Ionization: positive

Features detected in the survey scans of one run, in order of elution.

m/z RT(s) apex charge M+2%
137.962 1069 5.6e1 - -
117.958 1069 5.5e1 - -
139.921 1070 4.7e1 - -
126.965 1071 5.1e1 - -
124.958 1071 2.4e1 - -
127.966 1071 2.6e1 - -
139.466 1071 1.3e1 - -
239.881 1072 6.9e1 - -
313.890 1072 1.8e1 - -
254.912 1072 5.5e1 - -
171.989 1072 4.6e1 - -
286.876 1072 3.6e1 - -
245.859 1072 3.3e1 - -
153.978 1072 3.1e1 - -
157.998 1072 2.8e1 - -
313.806 1072 2.5e1 - -
354.822 1072 2.3e1 - -
215.884 1072 1.5e1 - -
430.709 1073 1.1e1 - -
174.953 1073 4.3e1 - -
534.643 1073 1.7e1 - -
145.925 1074 4.5e1 - -
160.948 1074 3.4e1 - -
273.893 1074 3.3e1 - -
163.984 1075 2.8e1 - -
100.507 1075 2.5e1 - -
108.959 1075 1.4e1 - -
408.779 1075 3.8e1 - -
110.516 1075 3.3e1 - -
127.455 1075 1.9e1 - -
287.880 1076 4.2e1 - -
183.970 1076 2.8e1 - -
406.778 1076 2.3e1 - -
133.929 1076 1.5e1 - -
160.968 1076 1.4e1 - -
139.961 1076 5.4e1 - -
148.467 1076 1.5e1 - -
414.737 1077 6.0e1 - -
500.757 1077 2.7e1 - -
109.018 1077 2.6e1 - -
206.427 1077 1.6e1 - -
293.845 1077 3.7e1 - -
410.766 1077 3.4e1 - -
103.954 1077 1.4e1 - -
475.743 1077 1.2e1 - -
142.964 1078 6.2e1 - -
152.993 1078 1.9e1 - -
388.814 1078 1.2e1 - -
210.917 1078 6.0e1 - -
185.959 1078 5.1e1 - -
386.827 1078 4.5e1 - -
133.972 1078 2.9e1 - -
117.956 1078 1.7e1 - -
547.745 1078 1.4e1 - -
350.861 1079 3.1e1 - -
451.776 1079 2.5e1 - -
672.608 1079 1.8e1 - -
155.982 1079 1.6e1 - -
129.952 1079 1.6e1 - -
144.929 1079 9.1e0 - -
249.386 1080 2.3e1 - -
503.748 1080 2.3e1 - -
134.474 1080 1.7e1 - -
138.988 1080 1.7e1 - -
539.695 1080 1.1e1 - -
147.965 1080 6.7e1 - -
338.843 1080 5.4e1 - -
305.860 1080 5.3e1 - -
699.634 1080 2.0e1 - -
125.964 1080 1.8e1 - -
146.977 1081 2.1e1 - -
223.899 1081 2.0e1 - -
455.758 1081 2.8e1 - -
574.668 1081 1.1e1 - -
126.952 1082 1.6e1 - -
136.461 1082 1.4e1 - -
225.890 1082 1.4e1 - -
232.950 1082 1.2e1 - -
415.744 1082 3.3e1 - -
112.014 1082 2.2e1 - -
140.955 1082 1.6e1 - -
543.663 1082 1.0e1 - -
144.977 1083 3.3e1 - -
133.968 1083 2.5e1 - -
174.446 1083 1.4e1 - -
327.838 1083 1.3e1 - -
129.955 1083 1.1e1 - -
534.668 1083 8.3e0 - -
293.839 1083 5.3e1 - -
338.836 1083 5.0e1 - -
125.466 1083 2.4e1 - -
185.912 1083 2.3e1 - -
408.776 1083 2.2e1 - -
199.978 1083 1.0e1 - -
305.869 1084 5.4e1 - -
143.959 1084 3.4e1 - -
145.927 1084 3.2e1 - -
412.750 1084 2.3e1 - -
456.770 1084 1.2e1 - -
172.956 1084 1.2e1 - -
142.959 1084 6.9e1 - -
165.444 1084 5.5e1 - -
110.513 1084 1.8e1 - -
241.384 1084 1.4e1 - -
263.856 1085 3.1e1 - -
100.505 1085 2.6e1 - -
223.906 1085 2.0e1 - -
136.457 1085 1.7e1 - -
652.641 1085 1.2e1 - -
153.940 1085 2.3e1 - -
127.454 1085 1.6e1 - -
100.003 1085 9.4e0 - -
408.784 1086 3.1e1 - -
117.933 1086 2.8e1 - -
275.880 1086 2.6e1 - -
230.882 1086 1.6e1 - -
482.732 1086 8.6e0 - -
124.957 1086 8.1e0 - -
256.887 1086 2.0e1 - -
194.923 1086 1.8e1 - -
363.783 1087 3.3e1 - -
108.956 1087 1.0e1 - -
301.824 1087 9.0e0 - -
159.965 1087 6.7e1 - -
144.934 1087 2.0e1 - -
486.755 1087 1.2e1 - -
160.961 1087 1.0e1 - -
423.793 1087 9.0e0 - -
276.891 1088 2.3e1 - -
144.976 1088 1.8e1 - -
146.975 1088 1.2e1 - -
410.770 1088 2.7e1 - -
151.945 1088 1.5e1 - -
437.743 1088 1.1e1 - -
338.837 1089 5.1e1 - -
115.965 1089 3.9e1 - -
100.507 1089 2.3e1 - -
112.953 1089 3.5e1 - -
117.929 1089 2.6e1 - -
241.878 1090 2.2e1 - -
578.660 1090 9.1e0 - -
125.465 1090 9.1e0 - -
185.959 1091 1.5e1 - -
126.966 1091 1.5e1 - -
275.890 1091 2.5e1 - -
415.735 1091 2.1e1 - -
139.962 1092 5.9e1 - -
195.915 1092 9.7e0 - -
122.961 1092 8.1e0 - -
154.980 1093 4.8e1 - -
414.735 1093 3.9e1 - -
408.781 1093 3.0e1 - -
125.957 1093 9.1e0 - -
156.962 1093 2.1e1 - -
138.968 1093 1.0e1 - -
339.835 1094 1.2e1 - -
137.966 1094 1.0e1 - -
146.932 1094 1.0e1 - -
145.928 1095 4.0e1 - -
131.927 1095 1.2e1 - -
140.949 1096 1.6e1 - -
112.014 1096 1.0e1 - -
151.948 1097 1.1e1 - -
142.961 1097 5.1e1 - -
156.958 1098 1.5e1 - -
236.949 1098 1.3e1 - -
126.968 1098 1.2e1 - -
169.974 1098 8.1e0 - -
140.959 1098 1.9e1 - -
131.930 1098 1.0e1 - -
129.951 1098 9.1e0 - -
118.945 1099 2.2e1 - -
114.963 1099 3.9e1 - -
241.881 1099 1.7e1 - -
244.865 1099 9.1e0 - -
453.766 1100 1.1e1 - -
105.959 1100 9.0e0 - -
117.932 1101 3.6e1 - -
338.841 1101 3.0e1 - -
408.772 1101 2.2e1 - -
163.938 1102 1.2e1 - -
385.811 1102 1.1e1 - -
135.937 1103 1.4e1 - -
110.014 1103 1.1e1 - -
154.959 1103 1.7e1 - -
137.960 1103 1.0e1 - -
235.861 1103 9.1e0 - -
140.997 1104 1.2e1 - -
107.953 1104 9.1e0 - -
186.950 1105 5.5e1 - -
135.940 1106 1.4e1 - -
114.963 1107 2.8e1 - -
112.953 1107 2.0e1 - -
246.860 1107 3.1e1 - -
146.936 1107 1.3e1 - -
287.877 1107 1.2e1 - -
107.947 1108 1.0e1 - -
142.957 1109 4.2e1 - -
263.860 1109 2.0e1 - -
101.965 1109 9.1e0 - -
